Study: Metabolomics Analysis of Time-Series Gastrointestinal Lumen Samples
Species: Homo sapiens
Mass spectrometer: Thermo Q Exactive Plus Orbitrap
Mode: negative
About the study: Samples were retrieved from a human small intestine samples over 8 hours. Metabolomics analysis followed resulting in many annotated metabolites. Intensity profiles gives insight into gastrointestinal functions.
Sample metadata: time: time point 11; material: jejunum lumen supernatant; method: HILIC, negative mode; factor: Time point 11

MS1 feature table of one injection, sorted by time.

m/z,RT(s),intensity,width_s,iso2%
205.034,493,1.6e5,6,-
656.361,493,1.4e5,3,-
368.096,493,1.3e5,4,-
311.097,493,1.1e5,3,-
251.076,493,1.0e5,8,-
128.034,493,1.0e5,4,-
614.293,493,9.9e4,7,-
111.018,493,8.9e4,2,-
274.973,493,8.9e4,3,-
380.229,493,8.8e4,3,-
165.018,493,8.6e4,8,-
314.098,493,6.3e5,2,-
119.033,493,4.8e5,4,-
367.102,493,3.6e5,5,-
383.166,493,3.5e5,2,-
113.023,493,2.9e5,6,-
352.103,493,2.6e5,4,-
318.108,493,2.4e5,3,-
61.987,493,2.0e5,5,-
75.007,493,1.9e5,9,-
263.076,493,1.9e5,5,-
330.166,493,1.6e5,3,-
220.045,493,1.6e5,2,-
92.064,493,1.6e5,3,-
387.113,493,1.5e5,5,-
438.234,493,1.3e5,3,-
365.155,493,1.2e5,5,-
487.251,493,1.2e5,2,-
249.061,493,1.1e5,4,-
313.113,493,1.0e5,5,-
140.984,493,9.9e4,4,-
557.197,493,9.8e4,2,-
154.964,493,9.4e4,2,-
88.271,493,9.2e4,4,-
379.081,493,8.9e4,5,-
112.984,494,7.3e5,3,-
232.082,494,2.8e5,2,-
196.071,494,2.4e5,2,-
407.213,494,1.1e5,2,-
271.090,494,9.3e4,3,-
278.124,494,2.4e5,14,-
245.077,494,1.3e5,3,-
331.161,494,1.1e5,3,-
406.182,494,1.1e5,3,-
207.050,495,3.4e5,5,-
544.272,495,1.6e5,3,-
349.089,495,9.1e4,4,-
262.086,495,3.4e5,2,5
237.087,495,3.4e5,2,-
266.090,495,1.6e5,2,-
375.187,495,1.4e5,3,-
298.101,495,1.3e5,2,-
634.283,496,1.5e5,3,-
272.088,496,1.4e5,4,-
267.095,497,1.5e5,4,-
387.187,497,2.9e5,3,-
301.151,497,1.7e5,3,-
279.098,497,7.4e5,3,-
261.087,497,2.1e5,3,-
392.166,497,1.9e5,2,-
332.145,497,1.1e5,2,-
297.082,497,9.3e4,3,-
318.166,498,5.8e5,3,-
329.108,498,1.5e5,2,-
319.079,498,1.4e5,2,-
283.102,498,1.1e5,2,-
177.015,498,1.2e5,4,-
298.061,498,9.5e4,4,-
402.198,499,3.0e5,3,-
379.160,499,1.1e5,3,-
275.053,499,1.4e5,4,-
332.998,499,9.8e4,4,-
277.085,500,2.7e5,4,-
132.866,500,2.0e5,14,-
315.166,500,1.4e5,3,-
251.912,500,9.5e4,6,-
358.172,500,8.6e4,2,-
178.971,500,2.1e5,5,-
263.070,500,1.3e5,3,-
244.959,500,1.2e5,6,-
116.045,501,1.3e5,3,-
222.977,501,1.2e5,4,-
304.150,501,4.1e5,3,-
127.050,501,2.7e5,3,-
235.075,501,2.1e5,3,-
215.103,501,7.0e5,5,-
302.135,501,1.5e5,3,-
75.007,501,1.2e5,2,-
360.177,502,6.3e5,3,-
380.145,502,9.8e4,3,-
74.023,503,4.5e5,2,-
466.203,503,8.6e4,3,-
138.969,503,7.2e5,2,-
373.172,503,5.1e5,4,-
186.037,503,2.9e5,6,-
316.150,503,2.6e5,3,-
252.025,503,2.2e5,4,-
291.048,503,2.2e5,7,-
94.979,503,1.4e5,3,-
230.042,503,1.2e5,3,-
171.076,504,6.1e5,3,-
298.113,504,5.6e5,3,-
133.049,504,4.3e5,4,-
259.090,504,4.1e5,3,-
258.978,504,3.3e5,3,-
147.028,504,3.3e5,14,-
267.145,504,2.7e5,4,-
346.161,504,2.5e5,3,-
345.177,504,2.2e5,4,-
100.932,504,3.2e5,7,-
249.061,504,2.9e5,3,-
75.007,504,2.5e5,3,-
460.166,504,1.9e5,4,-
308.124,504,1.4e5,3,-
242.114,504,1.2e5,3,-
185.946,504,1.0e5,38,-
264.122,504,1.0e5,4,-
122.074,504,9.0e4,3,-
265.056,505,2.4e5,3,-
259.012,505,1.1e5,3,-
274.140,505,4.6e5,7,-
276.101,505,1.2e5,3,-
286.140,506,9.0e4,3,-
388.183,506,5.0e5,3,-
443.154,506,9.2e4,3,-
341.182,506,8.9e4,5,-
367.138,507,2.4e5,4,30
371.118,507,2.0e5,3,-
421.172,507,1.2e5,5,-
502.194,507,1.0e5,3,-
361.090,507,9.8e4,2,-
110.984,508,4.4e5,3,-
260.124,508,2.1e5,4,-
339.140,508,9.6e4,3,-
300.005,508,8.6e4,3,-
321.082,508,6.2e5,3,3
295.093,508,6.1e5,3,-
230.114,508,4.6e5,3,-
294.109,508,1.8e5,3,-
302.135,509,3.4e5,6,-
372.188,509,2.2e5,3,-
288.119,509,1.5e5,3,-
292.097,509,1.8e5,3,-
173.092,509,1.3e5,3,-
344.031,509,1.3e5,3,-
383.166,509,9.0e4,4,-
545.219,510,3.6e5,3,6
263.106,510,2.0e5,3,-
301.151,510,2.4e5,4,-
399.187,510,2.1e5,4,-
316.150,511,5.4e5,3,-
112.984,511,4.9e5,12,-
318.166,511,2.6e5,3,-
464.177,511,1.8e5,3,-
143.950,511,1.1e5,48,-
89.023,511,6.1e5,4,-
236.077,511,5.5e5,3,-
133.049,511,4.3e5,11,-
453.100,511,3.3e5,7,-
332.145,511,2.7e5,3,-
101.023,511,2.5e5,4,-
221.066,511,2.4e5,4,-
346.161,511,2.4e5,3,-
387.187,511,1.9e5,3,-
251.076,511,1.8e5,4,-
113.023,511,1.6e5,10,-
409.095,511,1.5e5,4,-
71.012,511,1.2e5,6,-
449.188,511,1.1e5,3,-
105.018,511,9.3e4,10,-
216.045,511,8.6e4,3,-
214.048,511,2.7e5,3,-
233.929,511,1.5e5,45,-
157.930,511,9.9e4,46,-
365.145,512,1.5e5,3,-
337.077,512,8.9e4,3,-
267.098,512,2.1e5,3,-
623.203,512,1.9e5,3,-
188.940,512,1.9e5,44,-
229.046,512,8.8e4,4,-
229.936,513,2.9e5,46,14
460.166,513,1.8e5,5,-
629.251,513,1.3e5,3,-
505.176,513,1.3e5,6,-
609.213,513,8.6e4,3,-
232.931,513,5.3e5,48,-
586.245,513,3.3e5,3,7
404.103,513,2.7e5,5,-
683.224,513,2.3e5,2,-
695.202,513,2.1e5,5,13
132.866,513,2.0e5,5,-
134.863,513,1.4e5,44,-
575.181,513,9.1e4,4,-
455.101,514,3.0e5,4,-
100.932,514,2.9e5,12,-
632.203,514,1.6e5,5,-
573.213,514,3.2e5,2,7
132.866,514,1.9e5,2,-
112.984,515,4.5e5,4,-
213.087,515,3.4e5,4,-
